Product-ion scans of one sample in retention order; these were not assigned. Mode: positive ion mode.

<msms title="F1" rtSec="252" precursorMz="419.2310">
<mz>78.0425 111.0797 121.0888 133.0830 143.0865 157.0846 160.1289 171.1338 182.0453 218.1078 227.1284 231.1254 245.1366 351.2006 376.1422 392.2100 400.7003 401.2122 409.7121 417.1773 417.2289 419.2353</mz>
<I>0.26 0.78 0.27 0.27 0.39 0.34 0.26 0.39 0.27 0.32 0.63 0.35 1.00 0.30 0.34 0.26 0.26 0.78 0.29 0.25 0.60 0.52</I>
</msms>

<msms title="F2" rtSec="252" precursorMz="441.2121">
<mz>89.0570 99.0843 131.0693 167.1094 171.1016 187.1034 194.9315 197.0895 215.1192 249.9072 250.1368 257.1081 261.1106 304.0816 327.1577 350.9658 398.2079 404.3513 424.3042 426.2319 426.3387 441.2148</mz>
<I>0.10 0.10 0.10 0.10 0.14 0.09 0.13 0.10 0.09 0.10 0.09 0.12 0.10 0.11 0.11 0.09 0.10 0.09 0.10 0.09 0.09 1.00</I>
</msms>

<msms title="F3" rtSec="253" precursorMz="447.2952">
<mz>137.1261 145.0991 149.0207 153.1349 177.1094 193.0879 233.0778 275.1813 303.0940 304.0816 309.1767 321.1883 373.2019 380.1102 398.8273 407.9427 427.2303 431.2036 441.7646 445.2708 445.6608 447.2913</mz>
<I>0.14 0.12 0.15 0.14 0.13 0.12 0.13 0.13 0.12 0.14 0.13 0.13 0.15 0.19 0.12 0.13 0.16 0.14 0.12 0.26 0.14 1.00</I>
</msms>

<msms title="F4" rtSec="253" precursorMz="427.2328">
<mz>117.0889 133.0830 153.0611 167.1035 177.0644 177.1068 197.1202 202.0994 221.1348 240.1354 261.1645 268.9549 299.6861 316.6598 348.1212 354.1625 373.1165 383.1524 409.2573 425.2478 425.2878 427.2348</mz>
<I>0.27 0.30 0.29 0.30 0.29 0.27 0.33 0.26 0.27 0.39 0.29 0.33 0.30 0.26 0.26 0.26 0.26 0.27 0.33 0.32 0.67 1.00</I>
</msms>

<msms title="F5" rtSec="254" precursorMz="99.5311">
<mz>79.0159 80.9900 88.0223 89.0025 89.0288 97.0270</mz>
<I>0.37 0.19 0.77 0.29 0.42 1.00</I>
</msms>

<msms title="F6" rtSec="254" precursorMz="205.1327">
<mz>105.0697 134.0161 144.9889 145.9292 164.9694 178.1245 178.9164 186.9619 189.0891 192.0432 202.9767 205.1328</mz>
<I>0.24 0.28 0.32 0.24 0.22 0.20 0.06 0.18 0.20 0.25 0.10 1.00</I>
</msms>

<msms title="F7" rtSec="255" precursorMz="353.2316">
<mz>102.0600 121.0406 136.0731 169.1310 181.1420 205.1302 222.1859 223.0851 231.0931 233.1870 236.1331 243.1403 257.1302 265.1003 277.1212 283.1095 293.1799 322.2798 330.0453 331.6841 351.2196 353.2292</mz>
<I>0.30 0.23 0.24 0.29 0.28 0.29 0.21 0.23 0.24 0.29 0.23 0.21 0.24 0.25 0.32 0.29 0.23 0.27 0.24 0.24 0.52 1.00</I>
</msms>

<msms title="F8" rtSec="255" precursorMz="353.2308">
<mz>99.9374 109.0619 114.0656 123.1151 164.0689 170.1595 179.0149 195.1537 224.1797 231.2111 275.1186 279.1579 291.8942 309.2256 309.9605 310.2302 313.2079 333.2146 343.1223 351.1074 351.2118 353.2289</mz>
<I>0.10 0.10 0.10 0.09 0.12 0.10 0.11 0.11 0.12 0.12 0.10 0.12 0.10 0.10 0.12 0.09 0.11 0.11 0.12 0.11 0.30 1.00</I>
</msms>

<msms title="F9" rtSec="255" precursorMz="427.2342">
<mz>163.1150 191.0744 208.1494 219.0576 243.1032 250.1053 262.0298 275.0790 311.1312 335.1343 340.0713 369.2146 381.1151 385.1873 390.2195 394.2134 403.0885 412.2199 425.1835 425.2469 425.2907 427.2306</mz>
<I>0.20 0.15 0.16 0.21 0.16 0.18 0.16 0.17 0.16 0.22 0.18 0.21 0.17 0.18 0.17 0.20 0.16 0.16 0.23 0.52 0.38 1.00</I>
</msms>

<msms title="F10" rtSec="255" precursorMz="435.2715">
<mz>168.0749 177.1306 187.1006 211.0663 218.9605 247.1262 288.1177 291.3168 297.1676 313.9405 319.1479 348.1472 360.1689 368.6963 372.3063 400.2005 419.2312 420.2540 426.1415 433.2175 433.2625 435.2682</mz>
<I>0.43 0.38 0.30 0.40 0.36 0.39 0.34 0.47 0.49 0.36 0.44 0.34 0.46 0.38 0.34 0.53 0.32 0.34 0.35 0.62 1.00 0.86</I>
</msms>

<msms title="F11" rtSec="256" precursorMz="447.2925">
<mz>109.1035 121.0757 159.0836 175.0667 177.1438 213.1315 223.0882 226.0477 259.1531 265.0713 288.2325 325.2000 343.1628 347.9171 361.1320 371.1061 391.1944 429.1893 432.1693 444.2040 445.2758 447.2927</mz>
<I>0.31 0.30 0.30 0.30 0.28 0.31 0.29 0.33 0.37 0.32 0.28 0.30 0.34 0.40 0.30 0.31 0.37 0.29 0.29 0.29 0.40 1.00</I>
</msms>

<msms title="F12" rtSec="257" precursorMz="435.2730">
<mz>98.9893 110.0737 111.1112 113.0610 137.0586 155.1028 167.0811 212.9080 219.0989 243.2025 255.1601 299.1424 321.9516 342.2240 345.0999 360.2859 375.2518 388.1792 418.2708 421.1067 433.2326 433.2661</mz>
<I>0.59 1.00 0.92 0.64 0.71 0.60 0.64 0.75 0.60 0.75 0.73 0.68 0.64 0.70 0.68 0.59 0.73 0.67 0.84 0.64 0.68 0.59</I>
</msms>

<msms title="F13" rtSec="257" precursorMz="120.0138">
<mz>78.9907 91.0500 96.9920 102.9723 120.0120</mz>
<I>0.41 0.34 0.42 0.19 1.00</I>
</msms>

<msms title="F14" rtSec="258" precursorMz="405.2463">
<mz>97.0400 125.0961 153.0981 167.0735 189.1139 211.1386 226.1107 243.0910 263.1064 278.2417 280.8488 291.0692 307.2112 309.1384 309.1944 347.1647 377.6521 387.2380 403.2354 403.2924 403.7000 405.2513</mz>
<I>0.66 0.61 0.78 0.60 0.99 0.54 0.82 0.54 0.66 0.56 0.65 0.65 0.72 0.56 0.54 0.65 0.57 0.76 0.67 0.63 0.57 1.00</I>
</msms>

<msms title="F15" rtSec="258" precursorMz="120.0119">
<mz>78.9821 96.9949 97.3498 120.0138</mz>
<I>0.34 0.23 0.18 1.00</I>
</msms>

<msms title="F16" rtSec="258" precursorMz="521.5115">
<mz>127.0320 173.1264 175.0957 177.1122 181.0485 188.1005 207.0920 215.1485 221.1508 268.0426 303.1080 317.7474 353.2089 355.1815 370.0649 406.1613 426.1049 477.2812 505.2889 507.5133 519.2837 519.3579</mz>
<I>0.35 0.35 0.35 0.39 0.38 0.44 0.41 0.36 0.37 0.40 0.44 0.36 0.32 0.41 0.45 0.34 0.39 0.36 0.39 0.35 1.00 0.60</I>
</msms>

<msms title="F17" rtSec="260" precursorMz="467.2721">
<mz>121.0386 121.0539 189.1249 225.0056 237.2442 243.1624 253.0932 268.1307 274.8848 322.0876 372.8788 403.1689 405.9612 407.2124 447.2289 450.2571 450.5113 457.2144 458.2314 465.2515 465.3088 467.2725</mz>
<I>0.41 0.41 0.47 0.42 0.47 0.38 0.46 0.38 0.42 0.37 0.38 0.37 0.50 0.41 0.41 0.38 0.44 0.47 0.38 0.61 0.38 1.00</I>
</msms>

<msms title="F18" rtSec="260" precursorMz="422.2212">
<mz>133.0877 139.0545 141.0197 143.1105 207.0550 210.1198 217.1135 219.2463 239.1227 241.0982 275.1189 313.2083 313.9620 331.2176 365.2031 368.2424 369.2507 381.1894 391.8836 395.1701 398.1528 422.2263</mz>
<I>0.50 0.31 0.28 0.35 0.40 0.40 0.37 0.35 0.30 0.28 0.30 0.36 0.33 0.28 0.33 0.36 0.28 0.33 0.36 0.29 0.30 1.00</I>
</msms>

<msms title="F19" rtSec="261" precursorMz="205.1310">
<mz>93.0690 105.0739 111.1162 113.0737 138.1247 142.0110 165.1357 165.1612 168.0441 178.1255 180.9870 183.1523 184.1635 185.0823 185.9790 189.0374 193.0887 201.1478 205.1309</mz>
<I>0.20 0.31 0.35 0.26 0.31 0.26 0.21 0.31 0.08 0.34 0.25 0.25 0.47 0.29 0.19 0.26 0.35 0.24 1.00</I>
</msms>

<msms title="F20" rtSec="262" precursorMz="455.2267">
<mz>109.0951 167.0810 184.0742 211.0949 212.0932 215.7848 217.0985 239.1278 242.0964 244.8988 267.1208 269.1800 295.1619 295.1994 297.1676 327.1540 385.0428 391.2376 445.2535 453.2218 453.2799 455.2252</mz>
<I>0.05 0.05 0.06 0.16 0.05 0.07 0.05 0.06 0.06 0.05 0.06 0.05 0.05 0.05 0.05 0.05 0.05 0.06 0.06 0.10 0.05 1.00</I>
</msms>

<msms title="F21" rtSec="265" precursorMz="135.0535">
<mz>104.9087 113.0377 114.9701 126.9961 135.0547</mz>
<I>0.18 0.22 0.17 0.22 1.00</I>
</msms>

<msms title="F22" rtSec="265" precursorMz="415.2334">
<mz>97.0988 98.1028 125.0957 127.1082 139.0731 181.0458 189.1029 191.0773 219.0282 219.1048 227.1232 243.1188 246.1206 275.0989 282.1668 283.1733 313.0391 317.2689 330.1829 367.1856 380.0405 415.2387</mz>
<I>0.26 0.27 0.39 0.25 0.19 0.52 0.26 0.20 0.20 0.21 0.32 0.33 0.22 0.25 0.22 0.24 0.20 0.24 0.23 0.20 0.29 1.00</I>
</msms>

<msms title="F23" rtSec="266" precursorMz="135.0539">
<mz>123.0688 135.0508</mz>
<I>0.20 1.00</I>
</msms>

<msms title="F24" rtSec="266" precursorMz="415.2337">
<mz>93.0728 113.0969 123.0467 125.0959 130.0671 153.0833 161.8171 177.1386 191.0685 193.0507 257.1464 280.1059 282.0198 295.1518 311.8719 343.1850 349.0720 364.1659 377.2657 413.2868 413.3515 415.2336</mz>
<I>0.36 0.34 0.39 0.35 0.33 0.29 0.31 0.29 0.32 0.40 0.35 0.29 0.29 0.29 0.30 0.29 0.32 0.33 0.30 0.31 0.29 1.00</I>
</msms>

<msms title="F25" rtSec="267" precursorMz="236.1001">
<mz>96.1096 111.1154 125.0937 172.0249 174.1102 197.0282 210.0447 213.1025 213.9133 215.0318 227.0611 231.0540 236.1010</mz>
<I>0.26 0.24 0.53 0.21 0.59 0.49 0.42 0.27 0.45 0.36 0.51 0.52 1.00</I>
</msms>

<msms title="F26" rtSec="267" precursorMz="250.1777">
<mz>142.9986 150.0423 153.1497 187.0953 198.9592 203.9471 209.0860 222.1179 233.1234 233.1599 238.1179 250.1771</mz>
<I>0.16 0.17 0.15 0.19 0.15 0.26 0.14 0.11 0.21 0.21 0.15 1.00</I>
</msms>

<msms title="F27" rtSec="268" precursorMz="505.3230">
<mz>88.1061 125.0582 125.0937 144.0780 177.1175 235.1290 245.0734 273.1759 281.1088 289.1824 295.1519 365.4386 399.2885 408.1880 427.2799 439.2396 457.8140 494.2005 496.8791 500.2542 502.8687 503.2895</mz>
<I>0.47 0.47 0.51 0.49 0.51 0.41 0.52 0.42 0.42 0.42 0.49 0.54 0.44 0.62 0.57 0.57 0.49 0.56 0.61 0.53 0.68 1.00</I>
</msms>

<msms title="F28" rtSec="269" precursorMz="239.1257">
<mz>97.1008 113.0631 165.0564 170.0170 179.1002 194.1245 197.9562 208.1008 214.9823 239.1265</mz>
<I>0.32 0.31 0.39 0.17 0.47 0.11 0.29 0.31 0.30 1.00</I>
</msms>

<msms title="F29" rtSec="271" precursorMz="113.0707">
<mz>86.0627 90.0169 92.0186 113.0734</mz>
<I>1.00 0.13 0.44 0.39</I>
</msms>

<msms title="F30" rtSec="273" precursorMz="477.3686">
<mz>124.0838 195.1101 215.0934 219.9067 222.0739 250.1792 251.1809 252.9574 253.1504 268.1960 279.1253 325.8682 401.1192 401.2347 414.2382 440.1034 440.7671 443.3242 468.5540 475.2376 475.2728 475.3268</mz>
<I>0.09 0.06 0.06 0.08 0.07 1.00 0.13 0.06 0.06 0.08 0.06 0.08 0.12 0.07 0.06 0.07 0.06 0.10 0.07 0.07 0.11 0.09</I>
</msms>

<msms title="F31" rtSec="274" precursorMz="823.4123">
<mz>107.9703 120.0844 215.1430 221.1619 245.1609 249.2134 270.0526 323.2239 333.1500 401.1670 405.2726 453.3440 479.1173 553.3552 557.2545 600.2811 657.3770 662.7678 665.7350 789.3976 791.8582 821.4621</mz>
<I>0.42 0.54 0.41 0.46 0.37 0.42 0.40 0.43 0.38 0.41 0.39 1.00 0.40 0.38 0.39 0.38 0.43 0.40 0.39 0.50 0.65 0.58</I>
</msms>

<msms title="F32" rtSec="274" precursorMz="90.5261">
<mz>79.0166 80.5772 88.0239 88.1268</mz>
<I>0.78 0.30 1.00 0.10</I>
</msms>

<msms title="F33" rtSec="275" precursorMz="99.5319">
<mz>81.5201 99.5283</mz>
<I>1.00 0.89</I>
</msms>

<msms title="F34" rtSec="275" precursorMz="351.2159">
<mz>117.0588 125.9047 167.0992 181.1074 187.1171 189.1494 194.0995 233.1204 249.2350 250.1810 251.0720 260.1147 266.1411 267.0504 285.1715 329.1033 336.1110 336.2203 349.1649 349.1962 349.2032 351.2127</mz>
<I>0.29 0.12 0.31 0.23 0.22 0.20 0.09 0.33 0.33 0.22 0.27 0.24 0.31 0.25 0.20 0.20 0.28 0.18 0.15 0.21 0.50 1.00</I>
</msms>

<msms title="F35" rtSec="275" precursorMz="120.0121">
<mz>78.9836 101.9517 106.0383 120.0113</mz>
<I>0.30 0.36 0.43 1.00</I>
</msms>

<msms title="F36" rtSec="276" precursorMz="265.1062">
<mz>115.0577 134.9412 135.0036 136.9284 180.9684 195.0929 206.1345 207.1867 213.0418 226.0361 227.0719 230.0878 236.2314 239.1074 248.2315 249.2603 260.9688 261.1584 262.0141 263.1388 265.1044</mz>
<I>0.18 0.22 0.21 0.15 0.22 0.21 0.26 0.17 0.20 0.10 0.26 0.30 0.21 0.22 0.20 0.09 0.18 0.16 0.12 0.18 1.00</I>
</msms>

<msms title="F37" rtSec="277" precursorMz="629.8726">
<mz>86.0978 102.0682 111.0694 124.0793 133.0907 164.1023 199.1333 221.1144 235.7944 265.8137 323.2130 326.1624 329.1489 353.2054 383.2308 393.2274 401.2145 443.2337 481.4271 497.3051 627.8639 629.8654</mz>
<I>0.59 0.63 0.58 0.65 0.70 0.61 0.75 0.74 0.60 0.78 0.65 0.64 0.60 0.80 0.57 0.60 0.69 0.57 0.89 0.89 0.60 1.00</I>
</msms>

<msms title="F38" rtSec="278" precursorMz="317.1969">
<mz>97.0616 101.0635 111.0489 129.0546 142.0300 153.1246 154.1335 165.0744 171.1447 197.1457 198.0991 212.2037 230.9333 239.9909 250.1624 251.1795 281.1766 297.1921 299.1871 299.6797 300.1929 309.6845</mz>
<I>0.21 0.50 0.24 1.00 0.23 0.74 0.27 0.21 0.70 0.27 0.25 0.22 0.22 0.22 0.22 0.20 0.21 0.20 0.33 0.27 0.21 0.20</I>
</msms>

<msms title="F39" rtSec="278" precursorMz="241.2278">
<mz>113.0587 123.0778 161.0920 180.0946 180.9416 183.1098 190.0506 194.1884 197.7689 199.0239 200.1253 216.9759 217.0110 223.1331 225.1519 241.2306</mz>
<I>0.33 0.30 0.30 0.29 0.26 0.39 0.31 0.04 0.18 0.18 0.35 0.27 0.35 0.37 0.21 1.00</I>
</msms>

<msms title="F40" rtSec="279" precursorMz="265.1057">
<mz>116.0624 123.1172 140.1046 142.9200 145.9316 160.2044 165.0741 165.9902 223.1683 238.1300 243.1124 244.2829 259.1114 265.1041</mz>
<I>0.12 0.10 0.08 0.02 0.06 0.05 0.08 0.15 0.12 0.05 0.14 0.09 0.02 1.00</I>
</msms>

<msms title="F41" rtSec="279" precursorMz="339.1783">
<mz>159.1262 225.0530 229.0297 240.1291 240.2282 248.1746 249.0370 257.0760 271.1151 271.1446 276.0892 277.0385 277.0616 284.8557 287.9185 303.1479 314.8643 319.1988 336.9680 337.1178 337.1871 339.1801</mz>
<I>0.11 0.09 0.10 0.16 0.12 0.13 0.08 0.08 0.12 0.08 0.12 0.12 0.13 0.11 0.10 0.13 0.12 0.09 0.07 0.10 0.09 1.00</I>
</msms>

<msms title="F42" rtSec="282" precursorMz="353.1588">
<mz>125.0557 135.0541 140.9580 147.0822 151.1452 163.1580 175.0849 184.1010 185.0143 207.1518 221.0844 221.1583 255.2043 257.2928 265.7515 272.1213 308.0479 317.2048 330.0524 337.1943 351.2066 353.1569</mz>
<I>0.06 0.06 0.07 0.08 0.05 0.06 0.07 0.05 0.07 0.06 0.05 0.05 0.06 0.05 0.07 0.08 0.07 0.07 0.06 0.06 0.14 1.00</I>
</msms>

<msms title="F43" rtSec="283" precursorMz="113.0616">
<mz>86.0608 95.0130 95.0750 97.9924 113.0599</mz>
<I>0.28 0.24 0.18 0.20 1.00</I>
</msms>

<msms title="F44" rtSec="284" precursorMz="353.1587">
<mz>95.0827 109.0992 123.0841 146.1069 149.9616 154.0862 177.0854 181.1606 203.0843 219.7762 241.1934 269.1047 279.1676 293.1627 295.1172 306.1448 315.1041 326.9163 333.2119 351.1480 351.2194 353.1562</mz>
<I>0.14 0.14 0.10 0.10 0.15 0.13 0.10 0.12 0.17 0.16 0.10 0.10 0.10 0.11 0.12 0.13 0.10 0.13 0.14 0.11 0.12 1.00</I>
</msms>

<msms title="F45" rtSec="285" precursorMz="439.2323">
<mz>125.0913 176.0996 197.0447 207.0717 217.1043 232.0191 235.0707 263.1028 290.1738 304.0814 305.1714 329.8502 349.1125 351.0848 397.2280 406.1969 421.2600 421.3419 423.3131 428.2542 437.2411 439.2273</mz>
<I>0.28 0.33 0.38 0.32 0.38 0.30 0.33 0.41 0.33 0.30 0.27 0.35 0.34 0.30 0.33 0.40 0.35 0.30 0.38 0.33 0.34 1.00</I>
</msms>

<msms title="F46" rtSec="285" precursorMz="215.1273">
<mz>105.0545 122.0185 173.0566 175.1192 178.9483 183.9014 209.0512</mz>
<I>1.00 0.21 0.25 0.18 0.18 0.12 0.31</I>
</msms>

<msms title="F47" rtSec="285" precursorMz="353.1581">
<mz>110.0695 184.0741 185.1226 187.0380 189.0453 206.0941 211.0690 212.1366 228.0164 237.1029 237.1519 268.0922 268.9156 294.8611 295.1754 297.6819 320.1909 333.2035 351.1660 351.2071 351.2786 353.1562</mz>
<I>0.11 0.07 0.10 0.09 0.08 0.10 0.10 0.09 0.09 0.10 0.08 0.13 0.08 0.11 0.11 0.09 0.13 0.07 0.08 0.08 0.07 1.00</I>
</msms>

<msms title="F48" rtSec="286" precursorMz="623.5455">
<mz>105.0719 112.0482 122.0538 136.0756 167.1018 209.1062 249.2037 262.2128 263.2146 302.1705 323.2668 324.2678 367.1898 373.9972 375.0595 470.3203 541.2712 569.3901 607.4209 608.3526 621.3890 623.5535</mz>
<I>0.15 0.16 0.15 0.18 0.19 0.15 0.19 1.00 0.24 0.16 0.69 0.27 0.15 0.17 0.16 0.23 0.15 0.16 0.15 0.16 0.25 0.17</I>
</msms>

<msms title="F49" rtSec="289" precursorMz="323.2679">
<mz>109.0973 119.0881 134.0992 143.0700 165.0948 165.1127 195.1539 216.1328 216.8878 221.0138 227.9657 243.1437 262.2093 264.2335 265.1136 269.1182 271.8069 273.9391 283.0864 295.1280 314.2121 323.2707</mz>
<I>0.22 0.23 0.30 0.35 0.21 0.25 0.21 0.25 0.21 0.31 0.21 0.23 0.43 0.22 0.27 0.24 0.32 0.36 0.22 0.27 0.22 1.00</I>
</msms>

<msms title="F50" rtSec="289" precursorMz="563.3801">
<mz>130.0899 134.0876 149.1228 166.0929 173.1040 181.0512 227.1265 250.1864 259.1245 275.1221 278.2219 295.1485 307.1624 343.2183 346.9869 417.2426 433.7008 479.7481 480.2449 560.3286 561.3590 563.3765</mz>
<I>0.12 0.12 0.12 0.12 0.13 0.12 0.17 0.18 0.13 0.13 0.12 0.13 0.13 0.13 0.16 0.13 0.13 0.12 0.15 0.12 0.20 1.00</I>
</msms>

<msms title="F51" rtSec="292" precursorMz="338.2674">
<mz>85.0618 134.1060 167.1248 168.9347 204.0153 223.1269 232.1133 233.1487 235.0984 277.1314 296.1914 297.1232 299.1356 311.1664 317.6588 319.1884 319.2168 321.1956 323.1983 336.0781 336.2054 338.2698</mz>
<I>0.18 0.09 0.12 0.10 0.13 0.11 0.10 0.11 0.08 0.12 0.12 0.08 0.12 0.18 0.11 0.29 0.11 0.09 0.09 0.16 0.18 1.00</I>
</msms>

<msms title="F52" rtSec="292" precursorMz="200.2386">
<mz>102.9481 109.1007 134.0830 155.1152 156.1101 157.9619 157.9869 158.0103 159.1414 159.9453 173.1170 173.8216 176.0840 176.9824 178.0955 200.2350</mz>
<I>0.16 0.30 0.19 0.12 0.15 0.21 0.13 0.12 0.14 0.22 0.09 0.09 0.22 0.15 0.20 1.00</I>
</msms>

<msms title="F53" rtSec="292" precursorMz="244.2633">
<mz>90.9798 97.1007 116.9082 136.0569 169.0510 169.8899 173.1274 187.0735 189.0919 201.0941 205.1304 208.1810 212.1484 213.0822 222.0824 229.2135 244.2624</mz>
<I>0.15 0.17 0.11 0.19 0.13 0.09 0.16 0.11 0.14 0.12 0.14 0.10 0.16 0.15 0.13 0.14 1.00</I>
</msms>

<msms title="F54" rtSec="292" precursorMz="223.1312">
<mz>113.0631 140.1612 144.0589 153.9630 165.0845 172.0249 177.0592 180.9468 200.9672 201.1082 202.0796 205.0877 215.1339 216.9668 217.8495 223.1330</mz>
<I>0.48 0.26 0.35 0.45 0.45 0.33 0.25 0.38 0.32 0.53 0.22 0.34 0.59 0.37 0.15 1.00</I>
</msms>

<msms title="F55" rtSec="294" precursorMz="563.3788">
<mz>185.0768 211.1329 227.1333 229.1835 235.1138 250.1685 255.9774 274.1597 276.1160 281.2923 313.1695 324.2828 341.2205 351.1673 363.2178 407.1601 407.2162 423.8377 504.2479 531.4509 561.3281 563.3733</mz>
<I>0.24 0.26 0.24 0.21 0.21 0.21 0.26 0.23 0.22 0.23 0.23 0.24 0.25 0.24 0.24 0.24 0.27 0.29 0.24 0.34 0.23 1.00</I>
</msms>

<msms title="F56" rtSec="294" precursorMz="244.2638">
<mz>74.9653 98.1008 103.0773 107.9659 115.9960 132.9981 137.0283 143.1055 183.1714 184.0283 205.1331 207.1434 208.1781 225.1545 226.1763 228.2138 230.9269 233.8831 244.2615</mz>
<I>0.26 0.20 0.23 0.13 0.21 0.10 0.16 0.17 0.28 0.25 0.14 0.18 0.19 0.12 0.20 0.21 0.09 0.03 1.00</I>
</msms>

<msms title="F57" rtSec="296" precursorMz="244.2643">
<mz>82.0476 110.1008 117.0716 137.1330 139.1105 160.9680 178.9989 180.9305 187.1305 189.0890 194.1575 197.0084 197.0475 203.9128 205.1287 207.1805 226.1762 228.1216 235.0951 244.2632</mz>
<I>0.09 0.29 0.31 0.26 0.09 0.19 0.36 0.16 0.27 0.31 0.47 0.36 0.25 0.28 0.34 0.21 0.32 0.21 0.12 1.00</I>
</msms>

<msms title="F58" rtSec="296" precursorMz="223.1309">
<mz>141.0903 142.9799 159.9653 160.9932 180.0862 180.9653 201.0968 206.1398 208.1780 211.1037 216.9813 223.1278</mz>
<I>0.40 0.36 0.26 0.23 0.26 0.23 0.31 0.21 0.35 0.27 0.21 1.00</I>
</msms>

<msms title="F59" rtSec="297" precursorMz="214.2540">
<mz>84.9627 105.0594 109.1055 125.9894 133.0783 149.9447 151.1453 163.1047 167.0150 167.1504 183.0744 191.1430 199.1638 202.0003 214.2519</mz>
<I>0.14 0.11 0.11 0.09 0.06 0.04 0.02 0.07 0.12 0.09 0.09 0.10 0.09 0.10 1.00</I>
</msms>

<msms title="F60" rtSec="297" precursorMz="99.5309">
<mz>87.0006 97.0301 99.5300</mz>
<I>1.00 0.72 0.97</I>
</msms>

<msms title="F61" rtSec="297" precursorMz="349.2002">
<mz>125.0580 147.1281 191.9385 211.0892 228.1096 231.1747 232.0252 256.1330 259.0793 283.9701 285.0067 287.1792 288.1919 298.8945 311.0854 313.0177 333.1491 339.1548 346.7457 347.2239 347.2609 349.1985</mz>
<I>0.27 0.32 0.29 0.25 0.39 0.25 0.23 0.36 0.26 0.23 0.21 0.22 0.25 0.22 0.24 0.26 0.23 0.26 0.28 0.26 0.25 1.00</I>
</msms>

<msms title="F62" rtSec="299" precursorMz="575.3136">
<mz>107.0895 125.0923 171.1084 213.1117 227.1292 263.1481 277.2041 280.1524 310.2645 325.1893 337.2019 343.9812 362.2100 379.0175 379.2189 387.2041 401.9514 443.0196 444.4567 515.2126 573.3325 575.3166</mz>
<I>0.38 0.38 0.33 0.42 1.00 0.32 0.36 0.36 0.42 0.35 0.32 0.40 0.33 0.35 0.33 0.65 0.37 0.35 0.48 0.34 0.34 0.51</I>
</msms>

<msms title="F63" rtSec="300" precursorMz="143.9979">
<mz>89.0626 92.0796 99.0783 103.9549 104.0079 120.0188 121.9666 122.0230 126.0096 126.1257 134.9410</mz>
<I>0.37 0.06 0.55 0.82 0.18 0.24 1.00 0.48 0.47 0.17 0.39</I>
</msms>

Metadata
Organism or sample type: Homo sapiens
Acquired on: maXis
Study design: Skin molecules were sampled by swabbing the hands of volunteers and their mobile phones to test whether traces of a person can be detected on objects. Runs cover several hand samples per volunteer plus one phone sample.
Method: C18 reverse phase, ESI positive, maXis
Extract: ethanol-water (1:1)
Clinical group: healthy
Material: hand skin swab
Data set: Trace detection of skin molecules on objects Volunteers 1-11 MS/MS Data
